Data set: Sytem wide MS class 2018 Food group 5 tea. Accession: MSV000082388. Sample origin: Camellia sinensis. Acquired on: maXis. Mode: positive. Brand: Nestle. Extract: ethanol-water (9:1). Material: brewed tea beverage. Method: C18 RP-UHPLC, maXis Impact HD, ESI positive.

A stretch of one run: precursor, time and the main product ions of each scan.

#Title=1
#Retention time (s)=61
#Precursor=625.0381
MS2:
477.9893 = 4
540.0054 = 11
558.0161 = 3
622.0291 = 100
623.0318 = 18

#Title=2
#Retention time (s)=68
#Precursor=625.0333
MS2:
477.9890 = 4
540.0064 = 11
558.0165 = 4
622.0289 = 100
623.0323 = 17

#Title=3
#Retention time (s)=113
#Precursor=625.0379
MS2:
477.9884 = 4
540.0052 = 10
558.0165 = 4
622.0289 = 100
623.0327 = 18

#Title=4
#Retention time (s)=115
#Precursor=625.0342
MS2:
477.9884 = 5
540.0060 = 11
558.0165 = 4
622.0288 = 100
623.0318 = 19

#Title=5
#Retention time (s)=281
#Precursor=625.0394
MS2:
477.9898 = 5
540.0052 = 12
558.0154 = 4
622.0289 = 100
623.0320 = 18

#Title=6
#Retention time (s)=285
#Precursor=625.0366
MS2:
477.9894 = 4
540.0055 = 10
558.0164 = 4
622.0286 = 100
623.0316 = 18

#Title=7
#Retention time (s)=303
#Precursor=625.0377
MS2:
477.9909 = 4
540.0059 = 12
558.0166 = 4
622.0290 = 100
623.0319 = 19

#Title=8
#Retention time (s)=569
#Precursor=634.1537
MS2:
357.0667 = 9
634.1522 = 100

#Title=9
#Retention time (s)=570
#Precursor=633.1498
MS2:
223.0634 = 4
224.0652 = 3
225.0406 = 5
225.0633 = 4
227.0462 = 3
285.0051 = 5
286.0108 = 2
287.0066 = 4
299.0573 = 4
300.0609 = 3
301.0602 = 6
302.0572 = 2
355.0703 = 6
356.0738 = 5
357.0667 = 9
358.0612 = 2
359.0301 = 2
361.0303 = 2
371.1031 = 2
372.1053 = 2
373.0885 = 2
633.1499 = 100

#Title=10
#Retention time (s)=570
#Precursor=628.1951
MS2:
149.0451 = 7
167.0564 = 8
223.0643 = 58
224.0629 = 15
225.0437 = 32
226.0423 = 8
281.0486 = 11
285.0090 = 43
286.0081 = 17
287.0105 = 7
299.0618 = 57
300.0627 = 14
301.0610 = 10
355.0703 = 100
356.0698 = 31
357.0690 = 17
359.0294 = 26
360.0262 = 13
371.1017 = 30
372.1048 = 10
373.0905 = 7
429.0880 = 9

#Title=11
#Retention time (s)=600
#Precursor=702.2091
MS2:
149.0442 = 9
223.0629 = 44
224.0643 = 12
225.0446 = 20
266.9989 = 7
281.0506 = 11
285.0077 = 44
297.0844 = 10
299.0623 = 46
300.0617 = 15
301.0594 = 6
303.0239 = 7
355.0695 = 100
356.0710 = 41
357.0689 = 21
359.0293 = 42
360.0257 = 16
361.0262 = 10
371.0999 = 34
373.0872 = 6
429.0875 = 29
430.0975 = 13

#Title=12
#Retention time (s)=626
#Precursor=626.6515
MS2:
190.9069 = 4
415.9751 = 4
476.9943 = 6
477.9892 = 5
478.9919 = 6
479.9915 = 5
541.0109 = 15
542.0092 = 4
559.0209 = 6
622.0281 = 5
623.0316 = 100
624.0338 = 83
625.0347 = 12
